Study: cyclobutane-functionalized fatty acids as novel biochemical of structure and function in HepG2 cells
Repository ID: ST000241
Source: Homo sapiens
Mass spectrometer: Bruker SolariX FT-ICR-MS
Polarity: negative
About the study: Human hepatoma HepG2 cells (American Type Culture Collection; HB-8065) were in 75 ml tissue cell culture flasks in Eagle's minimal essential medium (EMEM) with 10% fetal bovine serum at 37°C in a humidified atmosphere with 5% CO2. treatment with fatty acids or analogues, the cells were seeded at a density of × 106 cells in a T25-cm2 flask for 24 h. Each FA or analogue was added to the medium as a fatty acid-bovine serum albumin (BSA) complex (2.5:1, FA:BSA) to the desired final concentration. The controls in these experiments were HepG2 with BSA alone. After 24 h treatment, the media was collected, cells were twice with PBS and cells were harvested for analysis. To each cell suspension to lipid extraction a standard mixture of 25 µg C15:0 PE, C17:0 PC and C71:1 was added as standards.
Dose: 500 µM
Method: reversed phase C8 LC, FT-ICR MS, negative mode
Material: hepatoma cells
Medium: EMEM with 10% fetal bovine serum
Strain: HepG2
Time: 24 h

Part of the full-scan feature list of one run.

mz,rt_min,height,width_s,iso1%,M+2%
649.940,0.60,8.2e4,8,-,-
827.081,0.90,7.9e4,14,-,-
650.338,0.99,9.1e4,9,-,-
827.082,1.26,9.7e4,11,-,-
671.067,1.74,9.9e4,26,-,-
827.082,2.05,9.8e4,13,-,-
671.067,2.54,9.0e4,22,-,-
827.081,3.62,6.9e4,17,-,-
671.067,3.79,9.8e4,10,-,-
671.067,4.34,1.0e5,10,-,-
649.310,4.35,7.0e4,6,-,-
827.083,4.62,7.8e4,4,-,-
671.069,4.74,1.1e5,11,-,-
649.765,4.80,8.3e4,15,-,-
827.082,4.83,9.5e4,10,-,-
671.067,5.21,1.1e5,7,-,-
827.083,5.49,1.3e5,24,-,-
671.067,5.49,1.2e5,20,-,-
827.082,5.64,9.1e4,26,-,-
671.069,5.89,1.0e5,9,-,-
827.082,6.25,1.2e5,12,-,-
671.067,6.33,1.4e5,32,-,-
827.082,6.46,1.2e5,8,-,-
827.082,7.29,1.3e5,26,-,-
827.081,7.61,9.4e4,7,-,-
671.067,7.70,7.6e4,7,-,-
827.081,7.97,1.2e5,29,-,-
671.067,8.06,9.4e4,16,-,-
649.972,8.09,7.3e4,9,-,-
649.978,8.56,7.8e4,9,-,-
827.081,8.79,1.0e5,8,-,-
827.083,8.93,9.9e4,7,-,-
827.082,9.20,1.2e5,8,-,-
671.067,9.29,1.1e5,17,-,-
827.083,9.38,8.5e4,11,-,-
649.558,9.51,7.0e4,10,-,-
827.081,9.54,7.6e4,5,-,-
649.568,9.68,5.8e4,7,-,-
827.083,10.10,9.6e4,22,-,-
827.082,10.26,1.1e5,13,-,-
671.067,10.60,1.2e5,44,-,-
827.082,10.77,1.2e5,28,-,-
459.196,10.84,1.1e5,16,-,-
649.632,10.86,7.5e4,8,-,-
827.083,11.23,1.2e5,12,-,-
981.097,11.27,1.2e5,7,-,-
450.147,11.41,1.6e5,10,-,-
459.196,11.51,1.4e5,29,-,-
671.067,11.83,1.2e5,55,-,-
758.027,12.47,1.1e5,7,-,-
827.083,12.50,1.2e5,35,-,-
792.520,12.57,1.1e5,7,-,-
432.182,12.63,7.3e4,10,-,-
806.571,12.86,6.7e4,7,-,-
671.067,12.95,1.2e5,112,-,-
802.539,13.49,9.9e4,7,-,-
776.525,13.59,1.0e5,16,-,-
828.553,13.62,8.1e4,7,-,-
793.523,13.68,9.6e4,6,-,-
827.082,13.77,1.4e5,14,-,-
802.539,13.80,7.7e4,14,-,-
806.570,13.81,9.7e4,30,-,-
388.151,13.83,1.0e5,11,-,-
793.522,13.90,1.2e5,8,-,-
265.146,13.95,1.0e5,13,-,-
793.522,14.23,9.7e4,9,-,-
828.553,14.25,1.4e5,36,-,-
807.575,14.29,1.1e5,6,-,-
671.067,14.34,8.9e4,18,-,-
829.556,14.41,7.7e4,4,-,-
802.539,14.44,1.3e5,27,-,-
389.250,14.55,1.6e5,4,-,-
341.266,14.74,7.8e4,8,-,-
793.524,14.86,1.4e5,13,-,-
341.266,14.89,8.7e4,9,-,-
313.236,14.91,1.1e5,15,-,-
649.983,14.95,7.9e4,5,-,-
829.557,14.96,1.5e5,10,-,-
802.539,15.04,1.7e5,23,-,-
777.528,15.08,8.8e4,4,-,-
397.222,15.08,6.6e4,8,-,-
777.528,15.25,1.0e5,13,-,-
854.567,15.25,8.2e4,4,-,-
671.067,15.31,1.5e5,13,-,-
790.503,15.32,1.3e5,38,-,-
269.210,15.38,9.3e4,6,-,-
803.543,15.49,1.4e5,29,-,-
671.067,15.50,1.3e5,30,-,-
832.585,15.53,8.8e4,10,-,-
854.567,15.62,1.6e5,5,-,-
827.082,15.64,1.2e5,34,-,-
829.557,15.68,1.3e5,35,-,-
417.281,15.76,1.6e5,18,-,-
523.315,15.77,1.2e5,18,-,-
450.257,15.82,1.0e5,7,-,-
827.085,15.85,1.3e5,11,-,-
793.523,15.85,1.3e5,25,-,-
918.616,15.85,9.8e4,6,-,-
854.567,15.86,1.2e5,8,-,-
777.528,15.88,1.2e5,9,-,-
